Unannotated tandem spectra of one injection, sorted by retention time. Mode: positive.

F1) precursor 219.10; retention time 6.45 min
[135.0799,5] [145.0642,11] [149.0591,23] [173.0953,27] [191.0695,15] [191.1061,9] [192.1012,15] [201.0903,18] [201.1266,9] [219.0974,100]

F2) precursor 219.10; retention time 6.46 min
[135.1194,15] [149.0996,17] [161.0744,16] [163.1772,13] [173.0777,17] [175.1972,8] [177.1392,17] [191.2256,31] [192.2057,12] [201.1393,100]

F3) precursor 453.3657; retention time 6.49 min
[208.1974,4] [210.1964,65] [226.2056,22] [227.1979,31] [244.1826,29] [408.3568,2] [417.3784,8] [418.3841,3] [435.3809,100] [436.3731,20]

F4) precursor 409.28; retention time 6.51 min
[123.0656,11] [277.1590,11] [292.1901,12] [293.2061,19] [309.2098,17] [336.2705,17] [339.3149,9] [349.2194,12] [391.3338,67] [392.2708,100]

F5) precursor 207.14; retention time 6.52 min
[123.1090,14] [137.1269,15] [149.0840,41] [151.0370,29] [161.1414,15] [163.1060,12] [165.1511,19] [179.1162,22] [189.1484,100] [207.1400,16]

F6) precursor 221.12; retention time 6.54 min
[99.0530,82] [149.0662,14] [161.1667,9] [163.1198,15] [165.0778,47] [175.0840,13] [177.2281,6] [179.1494,13] [193.1460,14] [203.1260,100]

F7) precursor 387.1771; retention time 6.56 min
[105.0585,100] [119.0231,6] [126.9886,17] [145.0535,5] [233.0995,5] [263.0832,16] [265.0865,10] [281.1062,46] [331.0972,59] [369.2353,5]

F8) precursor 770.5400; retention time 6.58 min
[392.7839,16] [394.4190,27] [395.3336,100] [599.4442,12] [735.4896,17] [740.2426,36] [741.2084,19] [752.5069,41] [753.5718,60] [762.2122,42]

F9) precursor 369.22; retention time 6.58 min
[105.0692,100] [119.0484,9] [140.1428,2] [149.0593,4] [157.1006,4] [177.0880,3] [183.0616,2] [185.0951,3] [313.1176,4] [369.2213,13]

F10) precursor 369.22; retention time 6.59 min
[105.0886,96] [233.1996,17] [249.1419,18] [295.2024,20] [309.2651,27] [311.2503,15] [313.1787,100] [323.1473,14] [351.2865,100] [352.3309,31]

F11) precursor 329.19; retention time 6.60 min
[98.9835,100] [102.0902,2] [149.0592,5] [174.9915,29] [176.9886,12] [228.1224,2] [252.9966,5] [255.1186,4] [311.1526,3] [311.1994,2]

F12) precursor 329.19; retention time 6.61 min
[174.9928,9] [177.0639,7] [251.0342,48] [252.9914,100] [255.1575,10] [269.2178,8] [271.2034,5] [283.2658,5] [311.2441,46] [312.2988,9]

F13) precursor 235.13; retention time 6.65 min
[113.0723,59] [135.1561,7] [165.1089,15] [167.0786,50] [175.1443,11] [179.0989,18] [189.2160,12] [193.1892,7] [207.2283,6] [217.1202,100]

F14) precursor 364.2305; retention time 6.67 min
[88.1242,11] [224.1516,8] [280.1753,5] [292.2226,12] [304.3659,4] [306.2564,5] [308.2123,9] [319.2204,4] [346.3000,100] [347.2354,16]

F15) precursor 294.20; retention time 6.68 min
[209.1291,16] [210.1140,36] [221.1136,67] [234.2075,9] [236.2241,8] [238.1826,10] [258.2948,14] [262.1357,13] [276.1886,99] [277.1391,100]

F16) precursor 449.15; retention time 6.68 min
[140.1427,29] [260.9908,12] [337.0228,5] [354.1889,6] [376.2573,100] [386.2405,6] [391.2694,6] [393.0825,15] [404.2862,6] [449.1445,31]

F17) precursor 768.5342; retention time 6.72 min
[292.2800,6] [293.2901,6] [374.2892,12] [376.3489,33] [377.3848,11] [392.2526,53] [393.3311,100] [467.3391,5] [750.5836,16] [751.4990,34]

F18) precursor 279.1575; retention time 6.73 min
[137.1385,2] [149.0711,20] [203.1854,2] [205.0692,100] [219.1803,3] [221.2008,4] [223.1684,2] [233.2422,3] [243.2557,4] [261.2158,22]

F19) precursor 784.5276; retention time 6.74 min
[392.2667,11] [393.3268,11] [398.3015,6] [407.3604,8] [408.3492,22] [409.3216,100] [755.2077,18] [766.5936,23] [767.5222,26] [775.8669,9]

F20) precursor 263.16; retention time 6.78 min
[121.0278,12] [135.0799,9] [149.0591,100] [177.0902,10] [189.0902,22] [189.1267,22] [217.1215,18] [217.1582,9] [245.1527,23] [263.1625,47]

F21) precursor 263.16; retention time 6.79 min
[113.0982,9] [141.1275,23] [149.0848,36] [189.1097,14] [203.1123,7] [205.1375,8] [217.1700,20] [235.1079,20] [245.1742,100] [263.1595,8]

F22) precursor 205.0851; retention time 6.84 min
[121.1469,18] [135.1292,31] [137.1027,16] [145.0571,3] [147.1503,11] [149.0869,100] [161.1980,13] [163.1219,36] [177.1223,37] [187.2196,75]

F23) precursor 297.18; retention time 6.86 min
[102.1284,11] [195.2461,6] [196.1346,100] [227.1218,3] [233.2337,5] [251.2083,5] [253.1918,19] [261.2302,6] [279.2288,53] [280.2710,7]

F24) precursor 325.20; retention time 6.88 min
[123.0941,10] [137.0885,8] [179.0764,6] [265.0870,7] [267.1855,19] [269.1374,6] [279.2260,18] [289.2035,12] [293.1623,10] [307.1965,100]

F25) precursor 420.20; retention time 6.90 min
[111.0431,14] [129.0541,27] [130.0576,14] [201.1113,66] [202.1144,55] [203.1165,64] [331.1630,28] [336.2261,25] [402.2694,19] [403.2206,100]

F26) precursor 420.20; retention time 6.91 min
[283.0726,6] [318.2875,4] [336.3453,3] [362.3221,2] [369.2799,2] [376.2864,2] [385.2570,5] [392.3618,2] [402.2302,25] [403.1824,100]

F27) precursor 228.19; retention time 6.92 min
[95.1239,2] [97.0701,4] [109.1269,3] [129.0507,3] [147.1294,2] [170.1386,2] [175.1810,37] [193.1689,89] [210.2405,22] [211.1670,100]

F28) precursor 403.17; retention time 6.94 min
[201.0804,19] [202.1381,18] [203.1320,15] [283.1516,19] [329.2163,14] [330.1925,15] [331.2460,30] [384.3239,13] [385.2617,100] [386.1518,66]

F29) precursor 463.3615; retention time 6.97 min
[157.1385,1] [350.2550,2] [376.2674,100] [387.2118,3] [403.4023,2] [405.4041,6] [407.2747,3] [444.2694,2] [445.3043,11] [446.3336,5]

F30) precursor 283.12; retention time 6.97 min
[111.0559,4] [119.0451,16] [129.0174,3] [137.0461,2] [147.0412,4] [219.2495,1] [229.1139,1] [237.1920,12] [247.1816,4] [265.1759,100]

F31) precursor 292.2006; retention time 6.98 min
[131.1523,9] [170.1751,10] [209.0747,100] [210.1313,25] [219.1102,10] [222.2742,8] [235.1095,8] [273.3338,8] [274.1906,83] [275.1527,47]

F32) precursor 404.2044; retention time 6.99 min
[265.3238,9] [345.3294,6] [346.2491,8] [347.2224,12] [349.1845,7] [360.2432,14] [377.2769,5] [386.3115,8] [387.2921,68] [388.1666,100]

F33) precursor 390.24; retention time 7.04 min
[105.0693,2] [106.0725,2] [223.1071,1] [306.1800,91] [307.1644,3] [362.2423,2] [372.2255,2] [390.2393,100]

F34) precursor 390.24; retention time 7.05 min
[105.0709,1] [223.1621,4] [306.2314,100] [307.1873,16] [330.3786,1] [334.2604,3] [362.2712,6] [371.3483,3] [372.3096,13] [373.2664,4]

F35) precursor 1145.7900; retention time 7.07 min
[861.5113,36] [869.9174,19] [899.9512,20] [909.7679,16] [948.4976,19] [1041.4469,26] [1082.8055,30] [1097.2034,43] [1127.7494,56] [1128.9370,100]

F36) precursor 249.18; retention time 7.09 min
[127.0475,29] [135.0787,7] [149.0731,11] [175.1485,12] [179.1705,10] [189.1243,9] [191.1013,6] [193.1173,8] [203.1666,19] [231.1537,100]

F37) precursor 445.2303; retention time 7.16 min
[217.1823,16] [255.2215,19] [317.7585,16] [329.2328,23] [371.2549,17] [381.4566,16] [387.3247,24] [427.3174,100] [428.2289,67] [429.1894,45]

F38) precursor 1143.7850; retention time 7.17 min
[522.0579,14] [525.7179,16] [782.7919,17] [906.5027,13] [1059.0107,14] [1106.0492,16] [1107.6511,15] [1125.4633,24] [1126.4769,100] [1129.5522,96]

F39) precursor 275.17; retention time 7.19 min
[149.1425,19] [153.1147,36] [215.1489,13] [217.1590,13] [219.1349,100] [229.2438,24] [233.1657,16] [247.1800,18] [257.2244,84] [258.2872,8]

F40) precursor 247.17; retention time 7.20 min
[125.1257,10] [135.0747,9] [149.0901,15] [177.1301,19] [189.1459,16] [191.1150,48] [201.1516,18] [203.1725,8] [219.1021,22] [229.1446,100]

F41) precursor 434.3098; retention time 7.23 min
[157.0928,5] [279.2599,5] [359.8204,6] [371.0379,21] [376.3023,100] [388.3503,28] [389.2189,85] [399.2688,6] [416.2383,50] [417.2673,25]

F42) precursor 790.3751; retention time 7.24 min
[95.0848,7] [265.2513,9] [339.2880,5] [341.3031,4] [352.2824,5] [398.2388,14] [399.2427,14] [414.2353,8] [415.2357,6] [605.5473,100]

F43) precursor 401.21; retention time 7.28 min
[129.1100,7] [183.1130,4] [201.1499,91] [255.1394,6] [265.1179,11] [311.1270,18] [329.1562,100] [365.2662,3] [383.2400,37] [384.2438,3]

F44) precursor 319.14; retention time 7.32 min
[221.2729,5] [249.1347,19] [251.1140,7] [261.1831,8] [263.2172,5] [273.0566,100] [277.1502,9] [283.2406,5] [301.2022,48] [302.1783,5]

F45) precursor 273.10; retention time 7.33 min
[149.1215,5] [151.0832,5] [203.0760,14] [213.0429,100] [215.1101,8] [217.1597,10] [229.1765,5] [231.2166,7] [245.1705,10] [255.1432,34]

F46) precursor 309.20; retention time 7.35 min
[195.1144,18] [207.1201,11] [208.1249,11] [221.1095,25] [251.1892,15] [253.1108,41] [273.2069,15] [277.1274,23] [291.1813,100] [309.2041,22]

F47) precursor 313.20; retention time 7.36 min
[91.1225,14] [149.1735,15] [205.1082,48] [239.1401,12] [253.2984,18] [255.2595,12] [257.1355,13] [267.2215,20] [277.2434,21] [295.1938,100]

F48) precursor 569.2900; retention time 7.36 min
[105.0692,2] [107.0485,9] [133.0642,9] [135.0797,100] [147.0797,2] [173.0952,12] [191.1058,3] [194.1894,9] [285.1471,16] [325.1782,16]

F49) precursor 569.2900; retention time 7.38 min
[135.0281,56] [173.0356,13] [194.1818,40] [265.0772,33] [283.2225,15] [285.1167,100] [325.1648,100] [327.1759,50] [457.2566,12] [551.3968,34]

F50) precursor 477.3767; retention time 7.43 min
[102.0905,100] [209.0961,6] [364.2946,8] [365.3593,3] [376.2399,10] [421.2171,3] [458.5625,3] [459.4106,11] [460.3033,5] [468.2019,3]

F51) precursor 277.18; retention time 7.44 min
[137.0848,7] [149.0742,17] [155.0711,20] [193.1781,5] [203.0955,8] [217.1078,7] [221.1024,46] [231.2476,6] [259.1362,100] [277.1771,15]

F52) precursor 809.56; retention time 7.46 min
[376.2805,21] [398.4015,24] [409.2822,23] [433.4197,22] [434.3491,100] [751.7245,25] [791.6357,59] [792.5648,57] [793.6702,46] [801.2757,19]

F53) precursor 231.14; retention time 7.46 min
[135.0798,12] [147.0798,11] [149.0591,66] [161.0955,11] [175.1110,17] [189.1268,13] [203.0697,28] [203.1059,18] [203.1421,17] [231.1364,100]

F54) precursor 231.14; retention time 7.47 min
[109.1088,48] [135.0918,46] [149.1595,31] [161.0985,30] [173.1588,20] [175.0901,93] [187.1586,21] [189.1129,57] [203.1112,100] [213.1397,46]

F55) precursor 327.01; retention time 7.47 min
[98.9836,43] [149.0592,21] [174.9915,15] [177.0540,4] [177.0902,3] [205.0851,100] [243.0883,13] [250.9995,2] [281.1160,2] [309.1472,68]

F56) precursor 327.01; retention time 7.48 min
[149.0847,13] [175.0598,11] [205.1056,66] [250.9877,100] [267.3195,4] [271.2542,4] [281.2090,4] [291.3001,4] [308.2683,14] [309.2119,74]

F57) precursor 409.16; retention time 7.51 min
[308.2703,24] [309.3363,37] [335.3844,8] [349.3572,18] [363.2880,9] [373.3511,10] [390.3805,19] [391.3316,100] [392.3769,54] [394.3278,17]

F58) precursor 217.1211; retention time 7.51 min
[74.0442,22] [121.1097,15] [133.1055,13] [149.1036,13] [155.1114,18] [159.1870,27] [173.0954,14] [175.1884,56] [189.1911,100] [199.2037,46]

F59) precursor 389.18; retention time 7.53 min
[105.0692,100] [106.0725,65] [107.0758,13] [342.2787,45]

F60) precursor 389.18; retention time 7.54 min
[105.0787,100] [106.1067,64] [107.1115,14] [127.0401,15] [265.1575,16] [267.1474,11] [282.1389,23] [283.1029,36] [333.1999,18] [371.2970,27]

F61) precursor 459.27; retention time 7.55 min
[309.2061,13] [387.2416,27] [399.2859,13] [401.2918,19] [402.2963,17] [403.2094,20] [440.3239,22] [441.2792,100] [442.2226,34] [450.3106,16]

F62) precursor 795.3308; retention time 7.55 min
[121.0641,16] [131.0700,11] [133.0853,100] [147.0796,10] [165.0905,17] [177.1114,25] [233.1888,43] [259.2043,7] [277.2149,79] [409.1595,50]

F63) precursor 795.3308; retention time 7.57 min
[409.1286,87] [409.7385,4] [420.3182,1] [675.2625,3] [735.4557,100] [777.6886,7] [778.5218,61]

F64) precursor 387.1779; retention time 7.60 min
[97.0902,4] [105.1032,100] [119.1590,7] [126.9993,16] [145.0361,6] [233.0732,5] [263.0998,17] [265.1251,9] [281.1165,45] [331.1675,13]

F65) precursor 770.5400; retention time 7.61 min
[394.3913,25] [395.3459,100] [710.5905,35] [732.4792,30] [734.8386,28] [735.7368,35] [740.3333,35] [752.0510,23] [752.7458,64] [753.6638,86]

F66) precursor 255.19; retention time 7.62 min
[109.1069,3] [113.0927,6] [154.1190,2] [183.1246,3] [191.1955,6] [195.1553,16] [209.1668,4] [219.1691,10] [227.1151,4] [237.2016,100]

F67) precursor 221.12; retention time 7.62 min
[137.0594,3] [149.0593,2] [165.0540,13] [175.1114,2] [179.1061,4] [193.0853,4] [193.1216,8] [203.1061,4] [203.1422,1] [221.1166,100]

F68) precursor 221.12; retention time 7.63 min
[99.1308,7] [135.1433,8] [149.1947,9] [161.1577,9] [163.1699,16] [165.0560,81] [177.2101,7] [179.0859,16] [193.1019,20] [203.1636,100]

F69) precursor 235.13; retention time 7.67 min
[113.0106,10] [135.0509,6] [151.0860,6] [165.0902,11] [167.0343,100] [179.0726,15] [189.1644,6] [191.0396,6] [193.2010,4] [217.1061,44]

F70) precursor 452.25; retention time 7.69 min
[99.0511,21] [113.0671,29] [123.1085,16] [381.3895,12] [392.3435,19] [394.3920,16] [420.2418,12] [433.3486,21] [434.3820,100] [435.3078,50]

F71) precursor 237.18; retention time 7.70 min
[109.1115,8] [121.0768,10] [149.0810,4] [177.1754,13] [179.1650,9] [191.1033,6] [193.1187,9] [201.1776,6] [209.0919,11] [219.1561,100]

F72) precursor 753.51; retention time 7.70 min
[133.0862,6] [168.1378,17] [177.1220,3] [376.2577,57] [377.2609,100] [378.2637,51] [481.0882,3] [656.6568,3] [738.9304,3] [753.5075,9]

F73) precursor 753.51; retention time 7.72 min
[376.2867,60] [377.2870,100] [378.2462,63] [693.5179,7] [735.5885,2] [736.5196,7]

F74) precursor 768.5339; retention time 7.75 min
[376.2569,31] [377.2624,23] [378.3135,17] [392.3146,22] [393.3513,87] [394.3416,100] [405.2675,11] [740.0589,12] [751.5914,14] [752.5574,62]

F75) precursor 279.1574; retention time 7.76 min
[149.0372,19] [205.0542,100] [219.2459,1] [221.1634,2] [223.2131,2] [233.2960,2] [243.2354,3] [261.1929,14]

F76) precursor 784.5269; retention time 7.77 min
[401.2879,8] [408.3424,9] [409.3342,100] [483.3242,15] [724.2348,14] [733.3234,8] [749.4100,9] [754.9598,47] [766.5529,26] [767.6290,27]

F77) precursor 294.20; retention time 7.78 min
[209.1165,30] [210.1607,45] [211.1963,10] [220.1233,8] [221.1596,59] [236.2337,8] [238.1592,20] [258.2319,13] [276.2486,100] [277.1712,86]

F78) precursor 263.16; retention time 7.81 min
[123.1099,7] [141.0819,33] [149.1023,17] [189.1288,6] [203.1585,6] [205.1856,7] [217.1451,24] [221.1566,6] [235.1535,5] [245.1827,100]

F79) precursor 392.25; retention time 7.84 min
[207.1118,3] [290.1842,2] [308.1953,100] [374.2419,49] [392.2524,49]

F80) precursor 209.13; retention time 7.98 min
[56.9801,18] [125.1683,9] [126.1298,20] [135.1804,10] [149.0781,33] [151.1263,9] [153.1064,11] [167.1751,19] [181.1498,18] [191.1431,100]

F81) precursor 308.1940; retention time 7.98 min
[102.0906,3] [140.1427,8] [207.1118,54] [224.1384,35] [225.1223,2] [270.7212,2] [271.2231,3] [290.1862,4] [291.1694,3] [308.1954,100]

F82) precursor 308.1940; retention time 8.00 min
[140.1648,10] [207.0723,100] [224.1346,46] [225.0966,10] [252.1631,4] [271.0131,10] [272.0733,7] [280.1994,4] [290.2117,50] [291.2003,31]

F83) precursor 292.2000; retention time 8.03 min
[131.0359,8] [148.8674,7] [169.1788,6] [209.1139,100] [210.1034,43] [222.1555,6] [236.2367,7] [273.1984,9] [274.1941,63] [275.2380,46]

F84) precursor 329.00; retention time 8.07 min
[99.0142,2] [175.0146,11] [177.0021,5] [199.0429,2] [206.1146,2] [251.0259,52] [252.1876,4] [252.9893,100] [310.2641,4] [311.2352,8]

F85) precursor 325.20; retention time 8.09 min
[123.0761,5] [137.1485,6] [203.1083,7] [265.2567,5] [267.1939,10] [269.0375,8] [279.2351,19] [289.2268,10] [293.1753,12] [307.2502,100]

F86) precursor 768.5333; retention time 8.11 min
[374.2886,11] [376.3837,62] [392.2413,34] [393.3483,100] [641.4792,6] [649.3276,4] [733.6307,8] [749.8559,9] [750.9704,24] [751.6962,75]

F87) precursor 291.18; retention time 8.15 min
[149.1314,22] [169.1628,29] [209.0797,23] [221.1389,29] [233.0804,11] [235.1228,20] [245.2241,12] [255.2011,11] [273.2043,100] [274.1725,12]

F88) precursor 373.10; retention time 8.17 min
[303.0636,12] [313.2235,19] [315.2836,15] [317.1596,58] [327.3065,14] [328.2515,12] [337.2843,15] [354.2756,21] [355.2606,100] [356.2206,29]

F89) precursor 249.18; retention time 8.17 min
[127.0747,10] [135.0798,12] [149.0591,7] [149.0954,6] [151.0747,6] [175.1109,10] [193.1216,6] [231.1369,12] [231.1733,8] [249.1836,100]

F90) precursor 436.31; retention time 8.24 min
[204.1931,9] [334.3268,8] [376.3893,33] [377.2580,100] [378.2698,28] [391.4069,8] [400.3983,8] [404.3076,9] [418.2515,83] [419.2356,37]

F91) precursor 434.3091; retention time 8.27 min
[350.2668,4] [362.4156,3] [376.3158,100] [377.3406,4] [387.4464,3] [389.3964,4] [399.2352,4] [400.2411,3] [416.4348,23] [417.3507,13]

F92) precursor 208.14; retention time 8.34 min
[56.9380,31] [124.0728,9] [125.1414,13] [126.0603,46] [162.8262,7] [166.1963,10] [180.2145,100] [190.1601,45] [191.2260,19] [192.1615,9]

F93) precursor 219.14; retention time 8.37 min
[56.9869,11] [135.0806,29] [149.0687,30] [161.1041,14] [163.1864,24] [175.2197,10] [177.1250,22] [191.1344,37] [192.1188,27] [201.0991,100]

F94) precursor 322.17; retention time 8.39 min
[220.2061,12] [238.2406,12] [248.2379,13] [251.2483,17] [262.2469,12] [266.2928,22] [286.2943,10] [303.2814,23] [304.2730,100] [305.2100,69]

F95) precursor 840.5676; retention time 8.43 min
[121.0641,36] [131.0695,7] [133.0852,71] [147.0798,34] [149.0953,13] [165.0901,21] [177.1115,11] [177.1266,7] [233.1888,100] [277.2148,64]

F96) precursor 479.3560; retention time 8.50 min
[102.1270,100] [103.1303,35] [163.0510,13] [179.0462,9] [193.0616,18] [308.1955,55] [367.2675,7] [374.2423,38] [392.2523,93] [423.1313,40]

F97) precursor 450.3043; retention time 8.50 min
[97.0638,6] [115.0744,8] [123.0805,9] [204.1016,16] [204.1373,5] [209.1166,17] [308.1950,82] [374.2415,48] [377.2587,15] [392.2523,100]

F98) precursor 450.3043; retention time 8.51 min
[376.2403,13] [377.3671,11] [390.4136,4] [392.2442,100] [393.1897,4] [394.2572,3] [405.2556,3] [431.3915,5] [432.3759,28] [433.2588,29]

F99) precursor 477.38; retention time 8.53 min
[102.1091,100] [209.1809,11] [364.2957,24] [365.2929,14] [376.2536,13] [421.2344,8] [439.3404,11] [459.3367,21] [460.2724,12] [468.4410,7]

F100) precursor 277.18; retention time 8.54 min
[137.1565,6] [149.0560,11] [155.0933,20] [165.1046,4] [193.0908,4] [203.1451,4] [217.2138,5] [221.1054,43] [231.1823,5] [259.1487,100]

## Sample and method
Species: Homo sapiens
Acquired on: LTQ Orbitrap Velos
Preparation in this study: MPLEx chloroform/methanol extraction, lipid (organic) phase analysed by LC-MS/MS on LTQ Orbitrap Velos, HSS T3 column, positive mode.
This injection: treatment: icMERS-CoV infection; material: primary human microvascular endothelial cells; extract: MPLEx chloroform phase (lipids); time: 48 h; method: lipidomics, positive mode, HSS T3 column, LTQ Orbitrap Velos
Data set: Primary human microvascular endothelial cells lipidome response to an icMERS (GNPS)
